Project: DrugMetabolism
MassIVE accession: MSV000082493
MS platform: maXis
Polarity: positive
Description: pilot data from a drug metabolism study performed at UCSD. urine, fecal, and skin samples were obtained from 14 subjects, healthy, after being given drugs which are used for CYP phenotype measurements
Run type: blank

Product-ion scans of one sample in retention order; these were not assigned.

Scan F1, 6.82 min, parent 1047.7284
* 99.076 -> 33
* 117.087 -> 38
* 157.122 -> 40
* 215.142 -> 28
* 235.155 -> 26
* 244.171 -> 29
* 291.218 -> 27
* 373.122 -> 23
* 389.265 -> 29
* 505.352 -> 28
* 506.350 -> 28
* 563.369 -> 38
* 621.407 -> 33
* 757.174 -> 23
* 853.564 -> 24
* 913.594 -> 24
* 1027.714 -> 51
* 1044.682 -> 25
* 1045.245 -> 86
* 1045.738 -> 64
* 1045.788 -> 41
* 1047.727 -> 999

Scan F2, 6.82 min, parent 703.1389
* 81.028 -> 230
* 117.087 -> 452
* 137.110 -> 210
* 157.113 -> 204
* 159.136 -> 184
* 175.133 -> 446
* 186.122 -> 311
* 232.113 -> 216
* 233.114 -> 245
* 261.133 -> 196
* 267.176 -> 311
* 351.225 -> 334
* 365.136 -> 999
* 380.242 -> 259
* 389.253 -> 202
* 409.273 -> 273
* 429.284 -> 187
* 467.310 -> 334
* 496.328 -> 225
* 554.881 -> 199
* 641.934 -> 181
* 679.479 -> 225

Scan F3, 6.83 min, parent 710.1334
* 159.132 -> 35
* 166.126 -> 42
* 175.132 -> 36
* 207.146 -> 32
* 233.172 -> 58
* 365.136 -> 455
* 366.138 -> 141
* 389.244 -> 34
* 621.415 -> 49
* 622.426 -> 38
* 706.148 -> 157
* 706.482 -> 999
* 706.815 -> 824
* 707.156 -> 444
* 707.483 -> 117
* 707.816 -> 87
* 710.135 -> 68

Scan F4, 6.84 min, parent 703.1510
* 99.076 -> 235
* 101.094 -> 227
* 115.070 -> 227
* 117.088 -> 604
* 175.133 -> 358
* 186.122 -> 305
* 228.815 -> 241
* 365.137 -> 999
* 380.241 -> 353
* 386.219 -> 207
* 390.254 -> 283
* 409.264 -> 364
* 438.789 -> 316
* 447.292 -> 199
* 467.310 -> 473
* 467.812 -> 417
* 505.337 -> 210
* 525.362 -> 201
* 525.848 -> 445
* 554.379 -> 269
* 622.432 -> 193
* 701.496 -> 215

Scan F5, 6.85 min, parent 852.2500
* 99.076 -> 101
* 117.085 -> 206
* 159.135 -> 139
* 223.059 -> 127
* 224.062 -> 92
* 236.172 -> 116
* 285.006 -> 92
* 299.063 -> 183
* 337.110 -> 92
* 355.068 -> 713
* 356.070 -> 338
* 359.025 -> 136
* 371.103 -> 999
* 372.102 -> 174
* 373.103 -> 230
* 374.103 -> 125
* 429.087 -> 331
* 445.121 -> 527
* 446.116 -> 286
* 447.112 -> 98
* 503.122 -> 114
* 852.246 -> 136

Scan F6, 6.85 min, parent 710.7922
* 99.077 -> 89
* 108.081 -> 80
* 117.087 -> 137
* 157.099 -> 77
* 159.133 -> 73
* 175.130 -> 198
* 186.122 -> 66
* 207.151 -> 122
* 233.173 -> 141
* 261.131 -> 66
* 272.175 -> 58
* 365.136 -> 999
* 366.141 -> 443
* 423.197 -> 59
* 503.310 -> 58
* 619.395 -> 63
* 621.414 -> 125
* 706.487 -> 117
* 706.817 -> 510
* 707.149 -> 779
* 707.483 -> 349
* 707.813 -> 152

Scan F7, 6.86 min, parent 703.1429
* 99.075 -> 171
* 115.072 -> 162
* 117.088 -> 423
* 158.987 -> 175
* 159.138 -> 230
* 175.131 -> 323
* 186.122 -> 282
* 232.116 -> 175
* 233.177 -> 178
* 287.194 -> 157
* 365.138 -> 999
* 380.244 -> 182
* 389.255 -> 150
* 409.265 -> 266
* 438.794 -> 232
* 447.298 -> 205
* 467.807 -> 262
* 496.328 -> 180
* 505.340 -> 152
* 525.348 -> 189
* 555.369 -> 191
* 661.951 -> 143

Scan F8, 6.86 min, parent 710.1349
* 99.077 -> 48
* 117.088 -> 52
* 137.108 -> 34
* 175.135 -> 33
* 186.123 -> 48
* 207.146 -> 36
* 233.172 -> 53
* 273.182 -> 31
* 283.263 -> 31
* 365.136 -> 608
* 366.138 -> 164
* 367.147 -> 48
* 679.459 -> 36
* 706.151 -> 366
* 706.483 -> 999
* 706.817 -> 947
* 707.150 -> 486
* 707.485 -> 214
* 707.611 -> 71
* 707.829 -> 98

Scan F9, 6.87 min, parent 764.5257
* 87.039 -> 124
* 101.064 -> 128
* 108.080 -> 182
* 157.104 -> 155
* 159.136 -> 269
* 175.129 -> 198
* 178.117 -> 118
* 186.124 -> 114
* 195.149 -> 182
* 232.118 -> 118
* 262.123 -> 114
* 285.803 -> 118
* 324.896 -> 145
* 337.105 -> 128
* 363.928 -> 114
* 389.253 -> 363
* 447.292 -> 114
* 467.315 -> 121
* 483.355 -> 124
* 660.500 -> 118
* 762.010 -> 151
* 764.520 -> 999

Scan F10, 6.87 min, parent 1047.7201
* 118.091 -> 22
* 206.134 -> 29
* 244.169 -> 18
* 302.708 -> 22
* 357.072 -> 22
* 373.089 -> 24
* 446.126 -> 27
* 447.293 -> 22
* 564.370 -> 19
* 589.403 -> 19
* 622.421 -> 35
* 630.860 -> 19
* 648.081 -> 19
* 679.458 -> 41
* 737.495 -> 20
* 853.579 -> 30
* 893.640 -> 21
* 1044.939 -> 31
* 1045.255 -> 112
* 1045.361 -> 41
* 1045.755 -> 184
* 1047.726 -> 999

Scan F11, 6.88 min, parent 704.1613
* 81.026 -> 80
* 108.082 -> 171
* 115.073 -> 109
* 117.087 -> 275
* 118.091 -> 90
* 137.100 -> 144
* 159.134 -> 193
* 175.132 -> 253
* 195.144 -> 78
* 203.100 -> 93
* 233.172 -> 178
* 267.171 -> 124
* 297.211 -> 87
* 305.866 -> 139
* 365.138 -> 999
* 366.138 -> 246
* 438.291 -> 161
* 505.336 -> 103
* 524.847 -> 76
* 597.316 -> 103
* 621.414 -> 81
* 679.458 -> 90

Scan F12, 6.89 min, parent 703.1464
* 108.082 -> 149
* 115.072 -> 308
* 117.087 -> 249
* 137.102 -> 132
* 157.104 -> 155
* 166.126 -> 208
* 175.133 -> 351
* 186.124 -> 147
* 197.111 -> 153
* 213.116 -> 168
* 213.787 -> 130
* 215.159 -> 134
* 233.174 -> 272
* 267.180 -> 162
* 342.218 -> 213
* 365.136 -> 999
* 380.248 -> 187
* 409.267 -> 191
* 409.770 -> 145
* 438.283 -> 196
* 448.303 -> 132
* 467.813 -> 221

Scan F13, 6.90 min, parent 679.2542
* 108.082 -> 36
* 115.071 -> 49
* 117.087 -> 101
* 137.105 -> 30
* 166.125 -> 38
* 175.132 -> 52
* 233.176 -> 55
* 337.105 -> 511
* 338.107 -> 137
* 365.136 -> 999
* 366.141 -> 247
* 367.138 -> 48

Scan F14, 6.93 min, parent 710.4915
* 87.040 -> 49
* 99.077 -> 76
* 108.081 -> 120
* 166.125 -> 86
* 175.131 -> 65
* 186.126 -> 65
* 217.176 -> 56
* 233.175 -> 53
* 337.102 -> 86
* 365.139 -> 999
* 366.135 -> 275
* 367.141 -> 61
* 447.304 -> 97
* 563.361 -> 53
* 621.418 -> 67
* 679.466 -> 58
* 706.489 -> 222
* 706.820 -> 781
* 707.153 -> 534
* 707.484 -> 139
* 707.818 -> 57
* 708.475 -> 60

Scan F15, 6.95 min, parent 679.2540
* 108.082 -> 49
* 117.089 -> 73
* 175.130 -> 134
* 233.173 -> 44
* 291.220 -> 32
* 337.104 -> 347
* 338.108 -> 63
* 365.137 -> 999
* 366.140 -> 223

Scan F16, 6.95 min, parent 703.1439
* 108.081 -> 165
* 117.089 -> 141
* 137.104 -> 116
* 157.122 -> 133
* 175.131 -> 335
* 186.123 -> 108
* 189.011 -> 163
* 233.175 -> 268
* 247.828 -> 114
* 291.216 -> 210
* 365.135 -> 999
* 366.144 -> 106
* 380.752 -> 96
* 407.304 -> 104
* 409.768 -> 121
* 447.297 -> 155
* 467.808 -> 116
* 468.312 -> 133
* 496.328 -> 139
* 525.354 -> 176
* 541.417 -> 139
* 700.231 -> 100

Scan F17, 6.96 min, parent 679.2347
* 108.084 -> 61
* 117.087 -> 49
* 283.262 -> 36
* 337.104 -> 281
* 338.110 -> 60
* 365.135 -> 999
* 366.141 -> 195

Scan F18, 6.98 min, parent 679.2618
* 87.037 -> 31
* 117.089 -> 66
* 137.104 -> 33
* 175.131 -> 60
* 233.170 -> 36
* 337.103 -> 430
* 338.107 -> 81
* 365.135 -> 999
* 366.141 -> 160
* 457.199 -> 40
* 513.250 -> 38
* 569.307 -> 32
* 625.380 -> 44

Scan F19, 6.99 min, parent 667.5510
* 115.071 -> 107
* 117.088 -> 116
* 159.138 -> 105
* 307.110 -> 68
* 311.297 -> 94
* 332.003 -> 73
* 375.309 -> 78
* 383.141 -> 87
* 461.385 -> 73
* 495.266 -> 148
* 496.244 -> 71
* 496.283 -> 176
* 551.326 -> 94
* 552.333 -> 128
* 603.182 -> 75
* 607.390 -> 287
* 608.397 -> 180
* 609.391 -> 137
* 629.371 -> 89
* 664.450 -> 212
* 665.571 -> 71
* 667.548 -> 999

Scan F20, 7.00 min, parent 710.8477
* 99.076 -> 70
* 108.081 -> 49
* 115.069 -> 55
* 117.088 -> 130
* 166.127 -> 70
* 175.131 -> 83
* 186.121 -> 65
* 204.157 -> 48
* 215.144 -> 122
* 233.176 -> 70
* 290.156 -> 47
* 291.220 -> 77
* 337.094 -> 50
* 365.136 -> 999
* 366.140 -> 267
* 367.311 -> 48
* 447.288 -> 54
* 563.370 -> 48
* 706.814 -> 100
* 707.155 -> 200
* 707.497 -> 77
* 707.584 -> 68

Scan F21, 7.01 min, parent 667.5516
* 115.072 -> 86
* 117.078 -> 78
* 137.104 -> 91
* 166.132 -> 70
* 182.071 -> 86
* 261.133 -> 75
* 347.239 -> 81
* 439.216 -> 81
* 495.273 -> 81
* 496.269 -> 96
* 497.267 -> 81
* 533.278 -> 78
* 551.324 -> 93
* 552.327 -> 242
* 553.320 -> 78
* 608.404 -> 116
* 655.374 -> 83
* 663.459 -> 83
* 664.457 -> 191
* 665.474 -> 81
* 665.571 -> 166
* 667.550 -> 999

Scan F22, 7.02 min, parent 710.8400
* 101.094 -> 73
* 108.080 -> 64
* 115.073 -> 89
* 117.090 -> 193
* 137.104 -> 66
* 157.122 -> 80
* 175.131 -> 143
* 233.174 -> 98
* 365.136 -> 999
* 366.141 -> 415
* 389.251 -> 62
* 392.294 -> 55
* 427.311 -> 66
* 621.418 -> 65
* 706.476 -> 61
* 706.815 -> 62
* 707.154 -> 212
* 707.583 -> 79
* 707.825 -> 100
* 708.571 -> 89
* 708.871 -> 73
* 709.260 -> 91

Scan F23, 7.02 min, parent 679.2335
* 101.092 -> 51
* 108.082 -> 36
* 117.086 -> 33
* 243.105 -> 34
* 337.105 -> 677
* 338.106 -> 99
* 365.137 -> 999
* 366.139 -> 348

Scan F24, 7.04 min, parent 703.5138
* 101.093 -> 141
* 108.083 -> 160
* 117.088 -> 313
* 133.084 -> 70
* 159.140 -> 70
* 166.127 -> 122
* 175.130 -> 522
* 233.174 -> 176
* 257.042 -> 61
* 283.261 -> 73
* 292.217 -> 66
* 302.207 -> 68
* 325.229 -> 68
* 357.701 -> 96
* 365.139 -> 999
* 366.140 -> 110
* 390.249 -> 85
* 447.292 -> 73
* 640.076 -> 63
* 664.019 -> 70
* 679.467 -> 115
* 700.023 -> 63

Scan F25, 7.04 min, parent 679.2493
* 337.104 -> 473
* 338.111 -> 86
* 365.136 -> 999
* 366.142 -> 182
* 367.145 -> 30
* 676.657 -> 34

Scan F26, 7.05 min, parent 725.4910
* 117.089 -> 290
* 157.124 -> 120
* 159.138 -> 183
* 175.132 -> 243
* 213.116 -> 113
* 217.178 -> 113
* 233.174 -> 183
* 244.165 -> 148
* 253.849 -> 117
* 269.709 -> 158
* 338.111 -> 129
* 371.242 -> 120
* 495.263 -> 148
* 551.328 -> 214
* 607.381 -> 343
* 663.454 -> 400
* 664.455 -> 296
* 665.450 -> 154
* 679.594 -> 145
* 685.430 -> 173
* 723.460 -> 195
* 725.494 -> 999

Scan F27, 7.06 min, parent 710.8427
* 87.038 -> 88
* 99.076 -> 107
* 117.088 -> 169
* 149.134 -> 57
* 175.129 -> 99
* 178.122 -> 136
* 195.800 -> 104
* 215.153 -> 146
* 233.169 -> 121
* 244.166 -> 64
* 255.165 -> 58
* 264.181 -> 82
* 273.200 -> 55
* 365.136 -> 999
* 366.139 -> 355
* 505.344 -> 60
* 646.050 -> 58
* 706.828 -> 104
* 707.148 -> 191
* 707.486 -> 115
* 707.587 -> 129
* 708.253 -> 83

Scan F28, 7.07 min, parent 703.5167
* 81.027 -> 72
* 99.076 -> 87
* 117.088 -> 417
* 157.124 -> 85
* 166.123 -> 138
* 175.130 -> 202
* 177.115 -> 95
* 195.146 -> 109
* 233.174 -> 147
* 251.183 -> 87
* 290.854 -> 68
* 291.233 -> 132
* 339.172 -> 68
* 349.216 -> 70
* 365.138 -> 999
* 366.138 -> 74
* 496.334 -> 91
* 525.336 -> 72
* 558.946 -> 70
* 563.377 -> 91
* 677.025 -> 68
* 701.498 -> 80

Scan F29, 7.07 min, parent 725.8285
* 87.039 -> 151
* 101.091 -> 200
* 115.070 -> 162
* 117.087 -> 298
* 156.094 -> 151
* 175.132 -> 505
* 244.162 -> 226
* 262.197 -> 158
* 302.207 -> 192
* 410.266 -> 181
* 439.217 -> 185
* 495.264 -> 260
* 551.325 -> 275
* 607.395 -> 486
* 608.400 -> 177
* 609.408 -> 147
* 663.458 -> 697
* 664.460 -> 599
* 665.458 -> 158
* 685.432 -> 253
* 723.239 -> 192
* 725.827 -> 999

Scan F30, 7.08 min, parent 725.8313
* 81.065 -> 80
* 101.092 -> 156
* 117.086 -> 151
* 137.106 -> 71
* 159.136 -> 86
* 175.130 -> 150
* 178.124 -> 74
* 195.804 -> 81
* 204.150 -> 82
* 233.173 -> 109
* 291.222 -> 97
* 331.223 -> 75
* 413.236 -> 102
* 495.270 -> 86
* 551.320 -> 86
* 607.395 -> 185
* 608.388 -> 173
* 663.449 -> 367
* 664.451 -> 318
* 665.461 -> 96
* 724.195 -> 71
* 725.833 -> 999

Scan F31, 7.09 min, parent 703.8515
* 99.077 -> 142
* 101.092 -> 126
* 108.083 -> 197
* 115.072 -> 159
* 117.088 -> 393
* 137.106 -> 190
* 157.122 -> 165
* 159.133 -> 88
* 166.126 -> 200
* 175.130 -> 314
* 193.146 -> 54
* 194.106 -> 62
* 207.141 -> 61
* 233.174 -> 136
* 243.159 -> 59
* 247.820 -> 54
* 262.194 -> 70
* 291.220 -> 198
* 337.102 -> 59
* 365.136 -> 999
* 439.288 -> 57
* 599.441 -> 62

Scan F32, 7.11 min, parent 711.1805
* 108.081 -> 194
* 115.074 -> 125
* 117.087 -> 463
* 137.104 -> 131
* 159.135 -> 125
* 166.122 -> 320
* 175.133 -> 198
* 186.122 -> 169
* 195.147 -> 216
* 215.147 -> 240
* 217.177 -> 106
* 233.173 -> 331
* 234.182 -> 91
* 253.853 -> 97
* 291.217 -> 165
* 313.204 -> 95
* 365.139 -> 999
* 366.141 -> 347
* 389.248 -> 95
* 563.377 -> 119
* 621.422 -> 103
* 708.578 -> 113

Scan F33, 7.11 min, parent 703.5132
* 99.075 -> 182
* 101.091 -> 156
* 108.086 -> 180
* 117.087 -> 609
* 137.105 -> 442
* 153.044 -> 75
* 157.121 -> 88
* 168.125 -> 73
* 174.126 -> 79
* 175.132 -> 660
* 176.135 -> 208
* 178.121 -> 101
* 204.148 -> 84
* 215.140 -> 94
* 233.176 -> 324
* 237.172 -> 77
* 291.217 -> 90
* 365.134 -> 999
* 366.142 -> 217
* 416.751 -> 77
* 467.299 -> 96
* 496.834 -> 77

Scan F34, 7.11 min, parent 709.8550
* 87.039 -> 48
* 108.083 -> 168
* 117.087 -> 199
* 157.121 -> 98
* 166.124 -> 76
* 175.132 -> 100
* 177.111 -> 46
* 186.115 -> 46
* 206.138 -> 51
* 215.145 -> 80
* 217.177 -> 45
* 233.170 -> 88
* 365.137 -> 999
* 366.143 -> 266
* 447.297 -> 81
* 505.331 -> 60
* 563.380 -> 62
* 706.166 -> 105
* 706.486 -> 233
* 706.826 -> 117
* 707.155 -> 146
* 707.575 -> 83

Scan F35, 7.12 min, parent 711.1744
* 99.075 -> 119
* 108.080 -> 183
* 115.079 -> 179
* 117.087 -> 329
* 137.101 -> 146
* 157.122 -> 158
* 159.136 -> 194
* 166.127 -> 415
* 175.134 -> 300
* 177.116 -> 115
* 186.124 -> 183
* 195.145 -> 169
* 215.145 -> 250
* 233.171 -> 111
* 235.159 -> 148
* 291.217 -> 202
* 293.208 -> 111
* 349.261 -> 148
* 365.137 -> 999
* 366.139 -> 367
* 621.420 -> 215
* 707.588 -> 190

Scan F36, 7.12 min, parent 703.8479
* 75.042 -> 49
* 87.039 -> 165
* 99.077 -> 138
* 101.091 -> 57
* 108.081 -> 83
* 115.072 -> 91
* 117.085 -> 349
* 157.121 -> 53
* 166.124 -> 144
* 175.134 -> 269
* 194.978 -> 48
* 205.134 -> 44
* 233.174 -> 169
* 244.161 -> 44
* 262.191 -> 49
* 263.200 -> 45
* 287.166 -> 44
* 291.216 -> 157
* 302.214 -> 48
* 365.138 -> 999
* 366.139 -> 136
* 493.212 -> 57

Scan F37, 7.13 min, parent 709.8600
* 81.027 -> 67
* 99.076 -> 61
* 108.084 -> 130
* 115.070 -> 88
* 117.088 -> 269
* 137.106 -> 69
* 157.121 -> 58
* 166.126 -> 152
* 175.132 -> 120
* 176.134 -> 60
* 186.119 -> 98
* 195.147 -> 59
* 195.804 -> 71
* 233.173 -> 131
* 273.183 -> 52
* 365.137 -> 999
* 366.140 -> 241
* 505.342 -> 86
* 679.450 -> 75
* 706.493 -> 139
* 706.805 -> 98
* 707.581 -> 54

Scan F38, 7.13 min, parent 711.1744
* 101.093 -> 238
* 108.080 -> 284
* 117.087 -> 965
* 137.105 -> 303
* 159.137 -> 224
* 166.124 -> 530
* 175.131 -> 342
* 186.126 -> 234
* 195.804 -> 234
* 204.151 -> 320
* 215.148 -> 171
* 233.174 -> 571
* 234.834 -> 169
* 272.178 -> 190
* 302.212 -> 176
* 317.894 -> 236
* 349.258 -> 236
* 365.140 -> 999
* 366.141 -> 638
* 447.299 -> 250
* 563.382 -> 197
* 708.591 -> 190

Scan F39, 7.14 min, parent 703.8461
* 87.041 -> 100
* 99.078 -> 111
* 101.071 -> 67
* 108.084 -> 77
* 115.072 -> 103
* 117.088 -> 402
* 133.082 -> 74
* 137.103 -> 92
* 157.124 -> 82
* 166.125 -> 146
* 175.131 -> 327
* 195.147 -> 113
* 217.179 -> 101
* 224.175 -> 100
* 233.175 -> 188
* 291.217 -> 139
* 358.203 -> 74
* 365.135 -> 999
* 366.139 -> 81
* 367.146 -> 68
* 425.309 -> 113
* 483.355 -> 97

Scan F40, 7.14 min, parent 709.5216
* 87.035 -> 56
* 99.078 -> 59
* 108.082 -> 149
* 117.087 -> 178
* 166.127 -> 114
* 175.131 -> 123
* 177.119 -> 60
* 186.122 -> 140
* 195.147 -> 91
* 233.174 -> 122
* 365.135 -> 999
* 366.140 -> 217
* 367.143 -> 59
* 429.275 -> 59
* 505.335 -> 112
* 506.331 -> 73
* 621.415 -> 63
* 706.147 -> 143
* 706.476 -> 137
* 706.829 -> 144
* 707.484 -> 68
* 707.571 -> 60

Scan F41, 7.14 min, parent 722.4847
* 99.075 -> 453
* 117.087 -> 646
* 118.105 -> 313
* 175.128 -> 333
* 186.129 -> 386
* 233.187 -> 266
* 267.179 -> 406
* 273.183 -> 266
* 468.315 -> 340
* 495.282 -> 466
* 524.841 -> 273
* 524.882 -> 340
* 573.392 -> 340
* 607.397 -> 833
* 608.408 -> 406
* 621.418 -> 313
* 663.466 -> 999
* 664.448 -> 853
* 665.457 -> 366
* 675.000 -> 273
* 679.451 -> 433
* 690.977 -> 313

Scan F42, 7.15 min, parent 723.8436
* 99.075 -> 347
* 117.085 -> 476
* 137.103 -> 269
* 175.129 -> 683
* 203.096 -> 404
* 224.174 -> 368
* 232.116 -> 316
* 261.131 -> 342
* 291.216 -> 223
* 380.245 -> 285
* 389.243 -> 223
* 408.253 -> 362
* 495.271 -> 259
* 551.319 -> 725
* 552.329 -> 274
* 607.391 -> 999
* 608.397 -> 611
* 663.446 -> 890
* 664.459 -> 295
* 679.452 -> 342
* 685.460 -> 383
* 721.608 -> 310

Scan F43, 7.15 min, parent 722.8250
* 99.076 -> 413
* 103.073 -> 388
* 117.082 -> 380
* 175.135 -> 553
* 233.173 -> 892
* 234.183 -> 413
* 244.169 -> 413
* 351.210 -> 388
* 399.070 -> 380
* 438.291 -> 768
* 467.318 -> 595
* 468.318 -> 528
* 505.329 -> 479
* 552.328 -> 495
* 554.384 -> 537
* 603.917 -> 371
* 607.388 -> 949
* 608.377 -> 371
* 663.460 -> 999
* 664.452 -> 793
* 679.472 -> 413
* 685.441 -> 578

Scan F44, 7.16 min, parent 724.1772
* 87.042 -> 211
* 99.077 -> 258
* 108.081 -> 545
* 117.085 -> 425
* 156.076 -> 203
* 159.138 -> 280
* 175.135 -> 425
* 205.000 -> 258
* 215.138 -> 272
* 233.171 -> 272
* 291.221 -> 265
* 302.216 -> 272
* 409.271 -> 305
* 438.787 -> 316
* 439.206 -> 243
* 495.269 -> 225
* 505.334 -> 356
* 551.330 -> 214
* 607.388 -> 429
* 663.459 -> 999
* 664.454 -> 738
* 721.386 -> 218

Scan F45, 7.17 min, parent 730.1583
* 108.082 -> 136
* 137.105 -> 215
* 166.126 -> 103
* 175.135 -> 245
* 208.156 -> 144
* 217.185 -> 121
* 233.179 -> 139
* 247.163 -> 115
* 261.131 -> 203
* 309.281 -> 115
* 337.102 -> 177
* 421.224 -> 133
* 447.293 -> 112
* 505.353 -> 141
* 541.256 -> 147
* 564.388 -> 141
* 686.431 -> 265
* 706.474 -> 115
* 725.848 -> 206
* 726.172 -> 265
* 726.496 -> 999
* 726.834 -> 436

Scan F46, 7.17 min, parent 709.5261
* 81.029 -> 65
* 99.076 -> 124
* 101.093 -> 84
* 108.081 -> 172
* 115.075 -> 154
* 117.087 -> 203
* 137.106 -> 131
* 175.132 -> 323
* 186.115 -> 70
* 196.141 -> 53
* 215.155 -> 71
* 233.172 -> 92
* 273.188 -> 87
* 291.217 -> 91
* 365.136 -> 999
* 366.140 -> 324
* 447.294 -> 94
* 505.338 -> 79
* 706.130 -> 65
* 706.474 -> 63
* 707.148 -> 55
* 707.583 -> 67

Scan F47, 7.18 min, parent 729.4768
* 115.070 -> 45
* 117.087 -> 91
* 159.133 -> 71
* 176.134 -> 60
* 195.147 -> 51
* 249.915 -> 36
* 291.219 -> 61
* 298.874 -> 39
* 365.139 -> 54
* 563.375 -> 52
* 597.307 -> 36
* 622.423 -> 36
* 725.496 -> 326
* 725.828 -> 999
* 726.165 -> 880
* 726.339 -> 40
* 726.430 -> 38
* 726.500 -> 332
* 726.598 -> 74
* 726.833 -> 99
* 727.167 -> 81
* 727.491 -> 94

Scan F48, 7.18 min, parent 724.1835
* 87.038 -> 254
* 101.092 -> 227
* 115.071 -> 144
* 117.085 -> 567
* 159.139 -> 156
* 166.126 -> 147
* 175.128 -> 328
* 186.119 -> 141
* 193.772 -> 264
* 217.179 -> 169
* 233.174 -> 325
* 235.158 -> 135
* 261.136 -> 202
* 357.203 -> 138
* 386.227 -> 138
* 409.264 -> 178
* 467.812 -> 178
* 495.275 -> 218
* 551.336 -> 236
* 663.457 -> 999
* 664.449 -> 340
* 685.450 -> 236

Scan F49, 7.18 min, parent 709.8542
* 99.076 -> 90
* 108.084 -> 199
* 117.087 -> 238
* 137.105 -> 175
* 175.130 -> 105
* 186.125 -> 95
* 195.800 -> 70
* 215.148 -> 113
* 224.168 -> 78
* 233.175 -> 119
* 244.166 -> 58
* 273.192 -> 73
* 365.137 -> 999
* 366.142 -> 257
* 367.147 -> 70
* 389.250 -> 94
* 487.319 -> 66
* 505.337 -> 60
* 563.368 -> 92
* 706.155 -> 129
* 706.471 -> 79
* 706.813 -> 84

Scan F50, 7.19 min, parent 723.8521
* 87.040 -> 184
* 117.089 -> 579
* 159.133 -> 193
* 175.129 -> 226
* 217.179 -> 306
* 232.116 -> 278
* 233.109 -> 288
* 242.191 -> 250
* 252.147 -> 179
* 378.210 -> 198
* 438.293 -> 264
* 447.296 -> 207
* 495.272 -> 231
* 552.400 -> 189
* 607.387 -> 721
* 648.410 -> 184
* 663.452 -> 999
* 664.460 -> 212
* 665.463 -> 203
* 671.208 -> 189
* 685.444 -> 339
* 686.460 -> 189

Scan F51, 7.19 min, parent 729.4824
* 108.080 -> 51
* 117.089 -> 82
* 159.137 -> 38
* 175.131 -> 50
* 215.151 -> 61
* 233.174 -> 87
* 337.101 -> 44
* 561.358 -> 37
* 622.421 -> 36
* 679.458 -> 40
* 685.433 -> 54
* 686.439 -> 46
* 720.592 -> 40
* 725.494 -> 330
* 725.588 -> 38
* 725.770 -> 41
* 725.828 -> 999
* 726.165 -> 809
* 726.499 -> 279
* 726.585 -> 51
* 726.838 -> 137
* 729.482 -> 50

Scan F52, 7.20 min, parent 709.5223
* 81.026 -> 74
* 87.036 -> 67
* 99.076 -> 119
* 108.081 -> 159
* 115.071 -> 70
* 117.088 -> 325
* 137.107 -> 189
* 157.117 -> 56
* 166.128 -> 148
* 175.133 -> 170
* 186.125 -> 92
* 196.136 -> 52
* 214.131 -> 64
* 233.176 -> 158
* 235.161 -> 68
* 253.847 -> 106
* 291.215 -> 89
* 365.137 -> 999
* 366.140 -> 261
* 447.294 -> 174
* 505.342 -> 80
* 707.576 -> 84

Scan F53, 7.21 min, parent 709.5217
* 81.026 -> 71
* 87.040 -> 98
* 99.077 -> 67
* 108.082 -> 186
* 115.071 -> 65
* 117.087 -> 306
* 137.104 -> 146
* 157.098 -> 106
* 157.122 -> 102
* 166.128 -> 63
* 175.130 -> 128
* 185.112 -> 68
* 195.149 -> 77
* 233.172 -> 164
* 279.201 -> 131
* 291.216 -> 69
* 365.137 -> 999
* 366.142 -> 248
* 447.298 -> 81
* 505.336 -> 78
* 563.373 -> 85
* 679.459 -> 124

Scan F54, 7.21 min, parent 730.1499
* 99.078 -> 106
* 115.072 -> 119
* 117.087 -> 143
* 159.135 -> 121
* 166.131 -> 143
* 175.129 -> 215
* 207.147 -> 150
* 215.021 -> 119
* 233.174 -> 133
* 334.211 -> 94
* 423.195 -> 119
* 725.847 -> 114
* 726.161 -> 629
* 726.288 -> 172
* 726.352 -> 99
* 726.492 -> 999
* 726.583 -> 198
* 726.834 -> 653
* 727.175 -> 237
* 727.613 -> 140
* 728.592 -> 99
* 730.146 -> 283

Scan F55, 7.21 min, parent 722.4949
* 101.092 -> 482
* 117.086 -> 999
* 155.077 -> 474
* 157.099 -> 508
* 175.094 -> 482
* 175.130 -> 680
* 186.123 -> 629
* 233.176 -> 689
* 247.831 -> 534
* 380.248 -> 534
* 389.247 -> 577
* 409.271 -> 500
* 447.299 -> 534
* 496.327 -> 465
* 496.826 -> 680
* 551.323 -> 525
* 554.885 -> 508
* 563.369 -> 603
* 608.410 -> 431
* 622.425 -> 465
* 663.453 -> 456
* 679.463 -> 482

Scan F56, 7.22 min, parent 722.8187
* 99.077 -> 429
* 115.070 -> 340
* 117.088 -> 967
* 166.129 -> 359
* 186.124 -> 615
* 207.151 -> 340
* 233.171 -> 871
* 253.152 -> 435
* 306.203 -> 461
* 351.221 -> 423
* 371.240 -> 423
* 380.248 -> 781
* 383.260 -> 346
* 400.271 -> 378
* 443.263 -> 448
* 496.835 -> 423
* 497.339 -> 378
* 551.329 -> 474
* 607.387 -> 839
* 663.457 -> 999
* 664.456 -> 532
* 665.462 -> 359

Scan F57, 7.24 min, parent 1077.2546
* 175.121 -> 32
* 207.159 -> 41
* 215.139 -> 32
* 217.181 -> 32
* 264.182 -> 48
* 360.245 -> 38
* 418.804 -> 32
* 672.460 -> 38
* 795.548 -> 37
* 853.566 -> 37
* 853.589 -> 54
* 854.581 -> 38
* 911.626 -> 55
* 945.594 -> 34
* 981.151 -> 34
* 993.949 -> 34
* 1073.772 -> 34
* 1074.270 -> 150
* 1074.713 -> 44
* 1074.779 -> 98
* 1075.299 -> 34
* 1077.249 -> 999

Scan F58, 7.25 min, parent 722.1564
* 99.077 -> 480
* 101.091 -> 953
* 117.088 -> 999
* 159.137 -> 348
* 175.132 -> 467
* 186.121 -> 453
* 233.172 -> 470
* 267.176 -> 506
* 286.860 -> 447
* 306.209 -> 440
* 325.220 -> 424
* 409.269 -> 450
* 409.773 -> 381
* 438.285 -> 615
* 438.788 -> 677
* 447.292 -> 503
* 467.308 -> 953
* 496.830 -> 444
* 525.349 -> 496
* 554.874 -> 470
* 663.456 -> 664
* 664.463 -> 503

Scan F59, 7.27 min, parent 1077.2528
* 99.077 -> 57
* 117.091 -> 52
* 175.135 -> 63
* 217.178 -> 50
* 295.076 -> 36
* 302.705 -> 36
* 318.168 -> 40
* 369.251 -> 32
* 377.232 -> 43
* 394.038 -> 37
* 575.513 -> 34
* 679.457 -> 45
* 737.500 -> 61
* 911.635 -> 37
* 920.181 -> 37
* 966.910 -> 36
* 1011.398 -> 37
* 1074.270 -> 119
* 1074.738 -> 109
* 1074.778 -> 138
* 1075.289 -> 92
* 1077.246 -> 999

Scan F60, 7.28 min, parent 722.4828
* 99.077 -> 422
* 115.069 -> 287
* 117.085 -> 690
* 159.135 -> 397
* 175.132 -> 687
* 267.172 -> 339
* 273.186 -> 260
* 291.210 -> 522
* 302.208 -> 284
* 409.769 -> 458
* 438.289 -> 571
* 438.789 -> 269
* 467.309 -> 275
* 467.809 -> 391
* 495.262 -> 296
* 496.330 -> 290
* 554.377 -> 266
* 554.880 -> 306
* 583.389 -> 263
* 607.393 -> 281
* 663.445 -> 999
* 679.466 -> 296
